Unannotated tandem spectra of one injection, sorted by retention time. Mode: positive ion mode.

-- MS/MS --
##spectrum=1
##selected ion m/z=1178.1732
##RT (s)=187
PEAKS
mz[120.0771]=74 | mz[121.0276]=100 | mz[126.0531]=236 | mz[129.1013]=99 | mz[138.0517]=171 |
mz[144.0659]=160 | mz[155.0716]=82 | mz[161.0906]=130 | mz[167.0335]=207 | mz[168.0660]=154 |
mz[179.0376]=55 | mz[186.0760]=539 | mz[187.0772]=52 | mz[189.0846]=142 | mz[196.0578]=60 |
mz[197.0447]=99 | mz[201.0836]=108 | mz[204.0858]=490 | mz[205.0942]=59 | mz[214.0723]=103 |
mz[215.0578]=72 | mz[217.0804]=284 | mz[218.0855]=52 | mz[232.0820]=56 | mz[256.0835]=133 |
mz[274.0920]=999 | mz[275.0952]=170 | mz[288.1110]=102 | mz[292.1049]=368 | mz[316.1106]=74 |
mz[366.1384]=110 | mz[417.1598]=75 | mz[532.1781]=72 | mz[603.2213]=49 | mz[1097.5947]=80 |
mz[1098.5974]=71

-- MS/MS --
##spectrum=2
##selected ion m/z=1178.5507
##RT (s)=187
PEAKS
mz[126.0536]=125 | mz[129.1022]=55 | mz[136.0766]=42 | mz[138.0541]=143 | mz[144.0647]=158 |
mz[154.0484]=44 | mz[161.0908]=111 | mz[167.0344]=139 | mz[168.0666]=94 | mz[173.1274]=44 |
mz[179.0324]=56 | mz[186.0758]=367 | mz[187.0747]=48 | mz[189.0871]=124 | mz[197.0440]=62 |
mz[204.0870]=511 | mz[205.0891]=49 | mz[215.0565]=86 | mz[217.0801]=236 | mz[218.0883]=60 |
mz[238.0685]=40 | mz[256.0880]=90 | mz[274.0923]=999 | mz[275.0976]=164 | mz[288.1165]=111 |
mz[292.1028]=323 | mz[293.1066]=45 | mz[366.1393]=97 | mz[417.1646]=46 | mz[474.1816]=42 |
mz[532.1839]=77 | mz[690.2587]=44 | mz[1097.6047]=99

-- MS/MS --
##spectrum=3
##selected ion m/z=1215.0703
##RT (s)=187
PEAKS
mz[121.0284]=48 | mz[126.0542]=129 | mz[138.0536]=84 | mz[144.0643]=91 | mz[154.0511]=48 |
mz[155.0694]=70 | mz[161.0901]=66 | mz[167.0321]=115 | mz[168.0622]=55 | mz[171.1142]=53 |
mz[179.0334]=61 | mz[186.0735]=243 | mz[189.0864]=167 | mz[197.0444]=152 | mz[201.0892]=67 |
mz[204.0850]=275 | mz[205.0868]=68 | mz[214.0694]=74 | mz[215.0563]=83 | mz[217.0819]=194 |
mz[232.0837]=44 | mz[256.0811]=61 | mz[274.0922]=999 | mz[275.0956]=155 | mz[288.1154]=103 |
mz[292.1019]=342 | mz[293.1082]=48 | mz[316.1144]=53 | mz[366.1410]=71 | mz[495.1812]=62

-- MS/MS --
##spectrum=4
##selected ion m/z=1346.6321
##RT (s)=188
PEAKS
mz[121.0285]=47 | mz[126.0534]=170 | mz[129.1006]=65 | mz[138.0533]=161 | mz[141.0535]=47 |
mz[144.0660]=186 | mz[155.0702]=131 | mz[161.0916]=56 | mz[167.0322]=97 | mz[168.0636]=112 |
mz[172.0578]=56 | mz[173.0805]=44 | mz[179.0297]=86 | mz[186.0756]=498 | mz[189.0859]=99 |
mz[196.0570]=48 | mz[197.0456]=110 | mz[201.1210]=58 | mz[204.0855]=680 | mz[205.0863]=88 |
mz[215.0593]=47 | mz[217.0811]=244 | mz[220.0630]=44 | mz[256.0809]=103 | mz[274.0909]=999 |
mz[275.0975]=138 | mz[284.1242]=58 | mz[288.1163]=140 | mz[292.1038]=281 | mz[293.1024]=113 |
mz[366.1386]=103 | mz[603.2214]=64 | mz[690.2570]=56 | mz[1097.5852]=78 | mz[1097.6414]=62 |
mz[1098.5985]=50

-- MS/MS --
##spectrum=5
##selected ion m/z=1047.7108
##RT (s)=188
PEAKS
mz[120.0801]=56 | mz[121.0295]=53 | mz[126.0525]=220 | mz[129.1021]=94 | mz[138.0537]=166 |
mz[144.0653]=226 | mz[154.0448]=55 | mz[159.0925]=110 | mz[161.0930]=182 | mz[167.0337]=173 |
mz[168.0625]=91 | mz[171.1102]=51 | mz[173.1299]=55 | mz[179.0353]=75 | mz[186.0750]=344 |
mz[187.0788]=78 | mz[189.0873]=315 | mz[197.0459]=148 | mz[201.0850]=51 | mz[201.1237]=49 |
mz[204.0858]=661 | mz[214.0733]=50 | mz[215.0520]=153 | mz[217.0814]=496 | mz[254.1449]=55 |
mz[256.0830]=113 | mz[274.0921]=999 | mz[275.0944]=143 | mz[288.1178]=134 | mz[292.1044]=301 |
mz[316.1124]=130 | mz[366.1416]=90 | mz[387.1799]=61 | mz[417.1613]=80 | mz[532.1846]=71 |
mz[549.3094]=48

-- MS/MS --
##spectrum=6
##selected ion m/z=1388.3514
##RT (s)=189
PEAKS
mz[120.0780]=61 | mz[126.0540]=119 | mz[129.1029]=47 | mz[138.0553]=90 | mz[141.0540]=44 |
mz[144.0654]=50 | mz[155.0695]=103 | mz[161.0928]=40 | mz[168.0614]=55 | mz[173.0796]=55 |
mz[186.0748]=236 | mz[189.0898]=71 | mz[196.0615]=46 | mz[197.0414]=93 | mz[204.0858]=345 |
mz[214.0705]=70 | mz[215.0570]=45 | mz[217.0788]=95 | mz[256.0834]=76 | mz[274.0923]=999 |
mz[275.0933]=128 | mz[292.1022]=252 | mz[293.1054]=53 | mz[316.1115]=46 | mz[366.1366]=99 |
mz[417.1690]=51 | mz[495.1796]=47 | mz[1097.5873]=48 | mz[1346.8062]=45 | mz[1383.1554]=42

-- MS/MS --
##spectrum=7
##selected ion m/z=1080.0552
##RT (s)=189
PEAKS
mz[120.0789]=41 | mz[121.0249]=69 | mz[126.0539]=80 | mz[129.1022]=52 | mz[138.0536]=62 |
mz[144.0654]=130 | mz[154.0465]=48 | mz[155.0701]=58 | mz[159.0740]=54 | mz[161.0967]=46 |
mz[167.0344]=118 | mz[168.0680]=70 | mz[173.1321]=63 | mz[179.0334]=131 | mz[186.0754]=151 |
mz[187.0750]=52 | mz[189.0849]=185 | mz[196.0606]=57 | mz[197.0435]=126 | mz[201.0843]=77 |
mz[204.0865]=289 | mz[214.0738]=64 | mz[215.0541]=84 | mz[217.0822]=209 | mz[232.0829]=72 |
mz[274.0922]=999 | mz[275.0923]=125 | mz[288.1225]=58 | mz[292.1022]=248 | mz[293.1051]=53 |
mz[316.1144]=66 | mz[399.1506]=45 | mz[417.1576]=57 | mz[495.1850]=70

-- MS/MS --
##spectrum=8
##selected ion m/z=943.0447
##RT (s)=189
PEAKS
mz[120.0795]=140 | mz[121.0244]=90 | mz[126.0520]=293 | mz[129.0995]=151 | mz[138.0533]=233 |
mz[144.0639]=247 | mz[154.0489]=141 | mz[155.0729]=100 | mz[159.0933]=115 | mz[161.0891]=166 |
mz[167.0312]=256 | mz[168.0664]=205 | mz[171.0742]=104 | mz[172.0596]=156 | mz[173.0897]=148 |
mz[186.0757]=443 | mz[187.0698]=107 | mz[189.0861]=543 | mz[197.0446]=284 | mz[201.0858]=168 |
mz[201.1231]=153 | mz[204.0859]=685 | mz[205.0884]=90 | mz[217.0828]=555 | mz[232.0811]=114 |
mz[256.0925]=118 | mz[260.1079]=122 | mz[274.0926]=999 | mz[275.0945]=267 | mz[288.1190]=224 |
mz[292.1012]=227 | mz[316.1108]=163 | mz[417.1598]=145 | mz[785.3425]=91 | mz[810.4312]=96 |
mz[838.4444]=168

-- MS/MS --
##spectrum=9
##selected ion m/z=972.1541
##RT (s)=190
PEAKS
mz[120.0775]=68 | mz[121.0285]=73 | mz[126.0536]=155 | mz[138.0553]=87 | mz[144.0649]=134 |
mz[151.0375]=74 | mz[155.0707]=66 | mz[159.0803]=63 | mz[161.0930]=177 | mz[166.0494]=59 |
mz[167.0347]=139 | mz[168.0641]=66 | mz[173.0926]=139 | mz[182.0420]=89 | mz[184.0606]=85 |
mz[186.0740]=303 | mz[189.0857]=271 | mz[196.0598]=77 | mz[197.0436]=235 | mz[201.0876]=137 |
mz[204.0848]=347 | mz[207.1123]=59 | mz[214.0723]=113 | mz[216.0997]=63 | mz[217.0823]=359 |
mz[228.1331]=64 | mz[245.0789]=68 | mz[256.0861]=95 | mz[270.1495]=61 | mz[274.0919]=999 |
mz[275.0967]=145 | mz[288.1206]=142 | mz[292.1043]=448 | mz[293.1051]=66 | mz[316.1130]=120 |
mz[417.1607]=86

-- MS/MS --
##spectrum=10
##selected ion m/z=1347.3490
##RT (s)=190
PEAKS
mz[126.0531]=149 | mz[138.0538]=125 | mz[141.0500]=45 | mz[144.0649]=111 | mz[155.0688]=107 |
mz[161.0915]=55 | mz[167.0325]=121 | mz[168.0624]=91 | mz[173.0872]=51 | mz[179.0324]=52 |
mz[186.0747]=287 | mz[189.0883]=98 | mz[196.0619]=68 | mz[197.0443]=119 | mz[201.0871]=69 |
mz[204.0868]=511 | mz[205.0894]=78 | mz[217.0833]=161 | mz[256.0826]=55 | mz[274.0922]=999 |
mz[275.0942]=165 | mz[276.0970]=43 | mz[288.1182]=102 | mz[292.1018]=393 | mz[293.1016]=47 |
mz[316.1125]=52 | mz[366.1389]=103 | mz[412.2923]=40 | mz[417.1573]=49 | mz[514.1940]=46 |
mz[1097.5913]=66 | mz[1327.2053]=42

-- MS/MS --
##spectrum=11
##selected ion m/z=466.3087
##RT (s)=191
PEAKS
mz[105.0678]=84 | mz[119.0841]=125 | mz[121.1012]=96 | mz[145.1021]=134 | mz[147.1154]=132 |
mz[157.1006]=95 | mz[158.0794]=245 | mz[159.0836]=96 | mz[159.1159]=166 | mz[171.1200]=126 |
mz[183.1169]=121 | mz[185.1316]=185 | mz[199.1500]=398 | mz[201.1620]=137 | mz[209.1314]=366 |
mz[210.1365]=102 | mz[211.1462]=264 | mz[213.1647]=264 | mz[215.1775]=157 | mz[223.1506]=127 |
mz[225.1653]=226 | mz[227.1427]=642 | mz[227.1812]=279 | mz[228.1460]=82 | mz[229.1566]=151 |
mz[241.1588]=152 | mz[241.1952]=116 | mz[293.2260]=125 | mz[295.2436]=118 | mz[319.2433]=654 |
mz[320.2460]=198 | mz[337.2513]=935 | mz[338.2563]=358 | mz[412.2847]=999 | mz[413.2870]=274 |
mz[430.2885]=89

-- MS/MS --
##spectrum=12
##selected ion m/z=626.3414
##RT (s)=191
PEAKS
mz[321.2578]=45 | mz[339.2676]=114 | mz[414.2998]=309 | mz[415.3039]=94 | mz[432.3120]=40 |
mz[478.9925]=57 | mz[541.0081]=136 | mz[542.0125]=42 | mz[559.0225]=66 | mz[622.0289]=51 |
mz[623.0320]=999 | mz[624.0342]=381

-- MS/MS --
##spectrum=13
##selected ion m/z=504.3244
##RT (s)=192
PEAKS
mz[100.0396]=113 | mz[108.0809]=57 | mz[119.0844]=40 | mz[121.0987]=43 | mz[133.1000]=82 |
mz[136.0794]=42 | mz[149.0913]=61 | mz[152.0707]=40 | mz[161.1323]=198 | mz[162.1372]=40 |
mz[163.1098]=49 | mz[164.1033]=45 | mz[173.1303]=47 | mz[179.0696]=125 | mz[181.0908]=50 |
mz[187.1157]=43 | mz[192.1028]=109 | mz[193.0796]=98 | mz[197.1049]=70 | mz[198.1126]=43 |
mz[210.1143]=107 | mz[254.2016]=42 | mz[255.1816]=44 | mz[255.2110]=357 | mz[256.2126]=61 |
mz[273.2206]=999 | mz[274.2256]=185 | mz[357.2686]=51 | mz[426.3039]=55 | mz[444.2387]=40 |
mz[444.3144]=520 | mz[445.3119]=108 | mz[465.2981]=41 | mz[486.3213]=223 | mz[487.3442]=43 |
mz[504.3299]=138

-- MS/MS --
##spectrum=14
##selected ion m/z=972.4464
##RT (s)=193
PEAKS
mz[120.0774]=123 | mz[121.0285]=115 | mz[126.0532]=272 | mz[138.0525]=196 | mz[144.0656]=241 |
mz[151.0396]=107 | mz[155.0666]=149 | mz[159.0892]=73 | mz[167.0346]=131 | mz[171.1088]=69 |
mz[179.0371]=80 | mz[183.1198]=69 | mz[184.0569]=107 | mz[186.0751]=185 | mz[187.0742]=76 |
mz[189.0867]=309 | mz[190.0961]=78 | mz[197.0460]=176 | mz[199.0960]=85 | mz[204.0858]=162 |
mz[205.0953]=162 | mz[215.0508]=115 | mz[217.0823]=410 | mz[232.0810]=145 | mz[256.0748]=150 |
mz[274.0916]=999 | mz[275.0899]=97 | mz[288.1241]=117 | mz[292.1013]=325 | mz[316.1129]=118 |
mz[385.1372]=112 | mz[387.1630]=82 | mz[464.2278]=69 | mz[474.1946]=85 | mz[655.2758]=76 |
mz[665.2595]=72

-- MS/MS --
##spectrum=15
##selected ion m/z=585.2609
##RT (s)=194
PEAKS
mz[174.0901]=92 | mz[189.1037]=56 | mz[225.0983]=101 | mz[227.1141]=81 | mz[239.1178]=65 |
mz[241.1295]=64 | mz[257.1249]=42 | mz[267.1082]=180 | mz[281.1313]=55 | mz[282.1122]=109 |
mz[283.1099]=57 | mz[285.1223]=500 | mz[286.1283]=148 | mz[287.1396]=270 | mz[288.1408]=62 |
mz[297.1222]=47 | mz[298.1367]=44 | mz[299.1385]=999 | mz[300.1407]=237 | mz[301.1548]=86 |
mz[393.9564]=51 | mz[472.2009]=43 | mz[508.2150]=59 | mz[508.2453]=49 | mz[550.2457]=47 |
mz[558.0128]=155 | mz[568.2437]=360 | mz[569.2445]=145 | mz[570.2412]=43 | mz[582.2769]=95

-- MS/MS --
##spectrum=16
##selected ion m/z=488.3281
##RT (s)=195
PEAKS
mz[95.0850]=50 | mz[100.0777]=83 | mz[121.0649]=133 | mz[123.1155]=53 | mz[135.0814]=85 |
mz[140.1062]=78 | mz[149.0942]=67 | mz[149.1300]=55 | mz[151.1115]=51 | mz[156.0985]=53 |
mz[159.1195]=76 | mz[161.0946]=141 | mz[161.1313]=468 | mz[162.1339]=76 | mz[165.0926]=117 |
mz[178.1228]=91 | mz[179.1056]=117 | mz[253.1928]=66 | mz[255.2093]=146 | mz[271.2050]=999 |
mz[272.2093]=241 | mz[273.2214]=349 | mz[381.2786]=332 | mz[382.2802]=113 | mz[383.2939]=96 |
mz[392.2936]=50 | mz[393.2740]=61 | mz[399.2919]=47 | mz[410.3030]=368 | mz[411.3120]=132 |
mz[412.3216]=157 | mz[428.3122]=725 | mz[429.3162]=262 | mz[430.3318]=262 | mz[470.3253]=102 |
mz[472.3423]=66

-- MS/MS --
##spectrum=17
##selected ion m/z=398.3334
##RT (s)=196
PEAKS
mz[109.0971]=98 | mz[115.0540]=98 | mz[115.9581]=808 | mz[116.9651]=106 | mz[120.0930]=105 |
mz[123.0425]=102 | mz[131.9711]=213 | mz[133.9689]=999 | mz[147.0013]=107 | mz[151.9789]=173 |
mz[154.9691]=141 | mz[166.0013]=142 | mz[206.0350]=107 | mz[220.0844]=102 | mz[229.9172]=107 |
mz[245.9322]=105 | mz[247.9368]=137 | mz[248.9906]=132 | mz[254.9252]=149 | mz[255.0674]=98 |
mz[269.9426]=116 | mz[335.1902]=117 | mz[335.9575]=115 | mz[337.2031]=179 | mz[339.2141]=139 |
mz[351.9583]=168 | mz[373.9643]=141 | mz[393.9659]=130 | mz[396.2852]=107 | mz[396.3245]=297

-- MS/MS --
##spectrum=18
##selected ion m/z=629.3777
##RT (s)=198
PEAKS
mz[119.0827]=89 | mz[131.0888]=70 | mz[145.0995]=118 | mz[147.1123]=91 | mz[155.0719]=75 |
mz[159.1134]=138 | mz[171.1156]=75 | mz[180.0984]=67 | mz[199.1427]=73 | mz[202.1076]=100 |
mz[213.1685]=52 | mz[227.1926]=64 | mz[229.1960]=58 | mz[253.1505]=65 | mz[253.2029]=58 |
mz[255.1198]=52 | mz[258.9927]=52 | mz[279.2135]=71 | mz[281.2261]=88 | mz[321.2529]=55 |
mz[339.2688]=128 | mz[351.1632]=54 | mz[363.3032]=81 | mz[371.2141]=87 | mz[381.2610]=78 |
mz[381.3155]=999 | mz[382.3157]=246 | mz[383.3160]=61 | mz[399.3240]=508 | mz[400.3260]=97 |
mz[402.2731]=69 | mz[415.2950]=62 | mz[417.3320]=52 | mz[418.3356]=74 | mz[450.3097]=67 |
mz[557.3522]=52

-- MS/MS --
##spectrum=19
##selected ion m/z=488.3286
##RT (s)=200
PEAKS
mz[121.0630]=89 | mz[135.0792]=46 | mz[147.0797]=46 | mz[156.1008]=48 | mz[161.0956]=101 |
mz[161.1318]=314 | mz[162.1368]=42 | mz[164.1066]=54 | mz[165.0897]=84 | mz[178.1228]=59 |
mz[179.1065]=51 | mz[253.1971]=50 | mz[255.2101]=103 | mz[271.2053]=848 | mz[272.2089]=169 |
mz[273.2207]=178 | mz[381.2783]=379 | mz[382.2807]=97 | mz[383.2923]=85 | mz[399.2893]=42 |
mz[410.3042]=476 | mz[411.3077]=137 | mz[412.3197]=91 | mz[428.3148]=999 | mz[429.3191]=285 |
mz[430.3300]=267 | mz[431.3348]=42 | mz[470.3260]=133 | mz[471.3327]=47 | mz[472.3391]=41

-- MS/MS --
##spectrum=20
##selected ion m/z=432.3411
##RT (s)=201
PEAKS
mz[109.0983]=42 | mz[112.0740]=166 | mz[121.0979]=46 | mz[140.1057]=159 | mz[159.1148]=99 |
mz[161.1313]=213 | mz[163.1057]=47 | mz[255.2061]=167 | mz[256.2112]=54 | mz[273.2207]=167 |
mz[274.2216]=100 | mz[414.3369]=999 | mz[415.3398]=274 | mz[416.3502]=50 | mz[430.3248]=51 |
mz[432.3413]=54

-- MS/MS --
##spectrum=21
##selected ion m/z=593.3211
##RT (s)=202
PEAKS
mz[180.1001]=665 | mz[273.1588]=63 | mz[299.1374]=57 | mz[301.1545]=999 | mz[302.1556]=178 |
mz[345.1779]=54 | mz[466.2364]=68 | mz[467.2440]=68 | mz[470.2631]=79

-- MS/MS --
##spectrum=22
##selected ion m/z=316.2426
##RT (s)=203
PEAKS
mz[84.0787]=46 | mz[85.0270]=999 | mz[91.0555]=44 | mz[129.0773]=116 | mz[144.0995]=231 |
mz[145.1038]=58 | mz[173.1482]=46 | mz[226.2163]=56 | mz[257.1752]=322

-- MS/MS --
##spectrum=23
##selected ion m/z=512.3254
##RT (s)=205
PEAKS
mz[104.1060]=164 | mz[124.9983]=48 | mz[184.0725]=999 | mz[185.0772]=76 | mz[494.3244]=49

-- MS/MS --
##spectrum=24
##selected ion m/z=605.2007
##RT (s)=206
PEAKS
mz[315.0505]=126 | mz[479.1170]=51 | mz[480.1285]=999 | mz[481.1318]=248 | mz[482.1349]=40 |
mz[605.2092]=61

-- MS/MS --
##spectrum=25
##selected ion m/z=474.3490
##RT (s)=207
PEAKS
mz[131.0840]=47 | mz[145.1004]=43 | mz[147.1164]=57 | mz[149.0947]=171 | mz[161.1309]=328 |
mz[162.1324]=47 | mz[163.1120]=133 | mz[255.2093]=288 | mz[256.2166]=53 | mz[273.2209]=999 |
mz[274.2231]=209 | mz[385.3102]=187 | mz[386.3165]=98 | mz[396.3242]=137 | mz[397.3251]=54 |
mz[414.3362]=925 | mz[415.3387]=293 | mz[456.3474]=120

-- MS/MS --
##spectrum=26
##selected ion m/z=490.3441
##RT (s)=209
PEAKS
mz[121.0639]=54 | mz[161.0952]=50 | mz[161.1315]=70 | mz[165.0902]=58 | mz[178.1216]=58 |
mz[255.2103]=348 | mz[256.2140]=62 | mz[273.2206]=480 | mz[274.2245]=98 | mz[383.2942]=306 |
mz[384.2989]=76 | mz[412.3206]=313 | mz[413.3247]=93 | mz[430.3307]=999 | mz[431.3340]=306 |
mz[432.3383]=42 | mz[472.3413]=145 | mz[473.3444]=50

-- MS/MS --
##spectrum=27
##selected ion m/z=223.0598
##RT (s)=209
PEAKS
mz[101.9474]=54 | mz[133.0289]=59 | mz[151.0254]=55 | mz[155.0234]=65 | mz[168.0586]=65 |
mz[169.0344]=398 | mz[171.0084]=82 | mz[182.9937]=70 | mz[189.0193]=72 | mz[191.0006]=863 |
mz[192.0047]=122 | mz[192.0486]=52 | mz[196.9732]=107 | mz[198.9916]=70 | mz[199.9901]=58 |
mz[207.0042]=72 | mz[207.0314]=908 | mz[208.0294]=247 | mz[209.0110]=999 | mz[210.0126]=356 |
mz[211.0059]=110 | mz[214.9845]=233 | mz[216.9420]=61 | mz[217.0022]=71

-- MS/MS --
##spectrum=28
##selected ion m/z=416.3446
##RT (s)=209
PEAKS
mz[114.0901]=101 | mz[124.1114]=69 | mz[126.1262]=99 | mz[133.1001]=64 | mz[135.1151]=58 |
mz[145.1001]=63 | mz[147.1157]=141 | mz[159.1151]=127 | mz[161.1315]=988 | mz[162.1355]=100 |
mz[163.1099]=44 | mz[173.1288]=86 | mz[199.1478]=43 | mz[213.1628]=46 | mz[215.1807]=43 |
mz[255.2099]=750 | mz[256.2130]=159 | mz[273.2207]=999 | mz[274.2262]=191 | mz[398.3419]=898 |
mz[399.3441]=294

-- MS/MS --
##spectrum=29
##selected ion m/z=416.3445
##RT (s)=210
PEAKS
mz[107.0840]=51 | mz[114.0899]=104 | mz[121.0990]=44 | mz[124.1120]=64 | mz[126.1264]=124 |
mz[133.0995]=43 | mz[145.1007]=66 | mz[147.1142]=181 | mz[159.1166]=94 | mz[161.1317]=999 |
mz[162.1351]=122 | mz[163.1112]=51 | mz[173.1329]=52 | mz[199.1473]=64 | mz[255.2110]=645 |
mz[256.2149]=142 | mz[273.2211]=830 | mz[274.2248]=170 | mz[398.3407]=728 | mz[399.3433]=219

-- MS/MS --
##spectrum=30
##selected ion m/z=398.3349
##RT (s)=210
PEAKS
mz[98.0965]=999 | mz[133.9687]=771

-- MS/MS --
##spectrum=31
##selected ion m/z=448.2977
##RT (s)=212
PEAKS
mz[91.0552]=81 | mz[105.0707]=125 | mz[109.1016]=198 | mz[117.0632]=81 | mz[121.0990]=97 |
mz[131.0876]=124 | mz[133.0645]=243 | mz[145.0986]=487 | mz[146.1011]=102 | mz[149.1335]=253 |
mz[150.1398]=80 | mz[157.1011]=107 | mz[159.1162]=255 | mz[173.1297]=107 | mz[177.1632]=90 |
mz[185.1314]=152 | mz[187.1115]=89 | mz[199.1457]=311 | mz[200.1538]=78 | mz[201.1588]=103 |
mz[215.1798]=271 | mz[225.1629]=85 | mz[227.1743]=116 | mz[241.1977]=102 | mz[245.1535]=138 |
mz[253.1930]=163 | mz[259.1698]=104 | mz[271.2079]=167 | mz[309.2570]=999 | mz[310.2584]=227 |
mz[319.2362]=210 | mz[337.0246]=144 | mz[337.2525]=277 | mz[355.2649]=493 | mz[356.2649]=110 |
mz[430.2953]=91

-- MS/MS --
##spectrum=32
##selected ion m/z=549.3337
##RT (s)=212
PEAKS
mz[126.0903]=102 | mz[180.1037]=49 | mz[187.1258]=95 | mz[197.0894]=44 | mz[245.1659]=58 |
mz[253.9914]=41 | mz[257.1632]=316 | mz[258.1125]=50 | mz[258.1664]=40 | mz[259.1779]=43 |
mz[273.1584]=53 | mz[285.1615]=320 | mz[299.1761]=511 | mz[300.1834]=858 | mz[301.1852]=115 |
mz[339.2264]=41 | mz[364.2401]=115 | mz[394.2230]=63 | mz[406.2400]=44 | mz[422.2412]=103 |
mz[423.2491]=98 | mz[424.2595]=999 | mz[425.1964]=52 | mz[425.2622]=378 | mz[426.2681]=159 |
mz[475.9936]=47 | mz[494.0071]=62 | mz[547.3564]=141

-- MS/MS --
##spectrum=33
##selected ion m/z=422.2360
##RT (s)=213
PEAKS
mz[108.0804]=95 | mz[130.0642]=999 | mz[131.0676]=116 | mz[150.0906]=49 | mz[168.1008]=274 |
mz[180.1009]=314 | mz[286.0259]=63

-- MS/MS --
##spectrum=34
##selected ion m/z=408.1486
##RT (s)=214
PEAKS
mz[206.0852]=51 | mz[263.0812]=999 | mz[264.0827]=115 | mz[281.0928]=223 | mz[291.0732]=51 |
mz[309.0847]=150

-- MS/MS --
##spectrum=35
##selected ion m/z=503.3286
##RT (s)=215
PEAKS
mz[255.1854]=999 | mz[256.1915]=389 | mz[257.1960]=80 | mz[379.2599]=130 | mz[380.2689]=101 |
mz[503.3291]=81

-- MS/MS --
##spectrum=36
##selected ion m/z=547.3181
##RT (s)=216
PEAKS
mz[255.1489]=426 | mz[256.1521]=57 | mz[422.2429]=999 | mz[423.2465]=304 | mz[424.2498]=49

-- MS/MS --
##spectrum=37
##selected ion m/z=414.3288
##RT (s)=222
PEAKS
mz[96.0827]=62 | mz[101.0594]=52 | mz[107.0868]=70 | mz[108.0839]=49 | mz[114.0909]=244 |
mz[123.0400]=50 | mz[124.1093]=110 | mz[126.1291]=103 | mz[133.0935]=71 | mz[135.1199]=88 |
mz[149.1315]=129 | mz[150.0916]=68 | mz[159.1171]=61 | mz[161.1306]=999 | mz[162.1370]=160 |
mz[171.1168]=68 | mz[175.1458]=94 | mz[187.1464]=74 | mz[213.1667]=89 | mz[215.1390]=62 |
mz[251.1051]=49 | mz[253.1958]=145 | mz[254.1942]=51 | mz[255.2103]=192 | mz[256.2119]=52 |
mz[271.2045]=903 | mz[272.2091]=198 | mz[273.2196]=142 | mz[331.2137]=86 | mz[337.2005]=48 |
mz[339.2213]=51 | mz[396.3246]=700 | mz[397.3288]=206 | mz[398.2579]=53 | mz[398.3346]=111 |
mz[412.3545]=76

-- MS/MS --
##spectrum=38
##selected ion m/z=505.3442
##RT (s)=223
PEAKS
mz[175.0240]=48 | mz[241.1731]=107 | mz[255.1850]=999 | mz[256.1914]=828 | mz[257.1936]=210 |
mz[279.1179]=48 | mz[366.2475]=51 | mz[380.2769]=71 | mz[381.2752]=88 | mz[503.3359]=59

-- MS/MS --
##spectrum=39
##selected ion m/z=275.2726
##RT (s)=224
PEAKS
mz[88.0729]=165 | mz[102.0889]=151 | mz[106.0844]=349 | mz[137.0564]=68 | mz[212.2333]=58 |
mz[228.2317]=47 | mz[230.2471]=153 | mz[256.2639]=999 | mz[257.2653]=295 | mz[275.2758]=692

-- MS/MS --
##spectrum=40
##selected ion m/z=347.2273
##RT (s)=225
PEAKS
mz[130.0648]=227 | mz[131.0664]=60 | mz[131.0814]=58 | mz[136.0635]=60 | mz[146.0602]=125 |
mz[149.0698]=628 | mz[150.0531]=65 | mz[158.0601]=257 | mz[159.0662]=194 | mz[160.0648]=53 |
mz[161.0701]=246 | mz[172.0764]=53 | mz[174.0584]=76 | mz[175.0850]=999 | mz[176.0888]=194 |
mz[189.1067]=71 | mz[192.0646]=394 | mz[204.0933]=52 | mz[208.0814]=76 | mz[209.0905]=50 |
mz[215.0661]=52 | mz[217.1333]=59 | mz[218.0798]=601 | mz[219.0785]=107 | mz[221.0935]=474 |
mz[222.0956]=90 | mz[229.1743]=66 | mz[230.1902]=142 | mz[242.1931]=55 | mz[244.2049]=106 |
mz[270.1806]=200 | mz[287.2126]=533 | mz[304.2210]=91 | mz[312.1945]=97 | mz[329.1804]=51 |
mz[330.2044]=110

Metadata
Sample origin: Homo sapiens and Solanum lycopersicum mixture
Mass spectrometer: maXis
Sample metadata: serum percent: 75; extract: 70/30 methanol/water, SPE Oasis HLB; material: mixture of human serum (NIST SRM 1950), human fecal extracts and tomato seedling extract
Study: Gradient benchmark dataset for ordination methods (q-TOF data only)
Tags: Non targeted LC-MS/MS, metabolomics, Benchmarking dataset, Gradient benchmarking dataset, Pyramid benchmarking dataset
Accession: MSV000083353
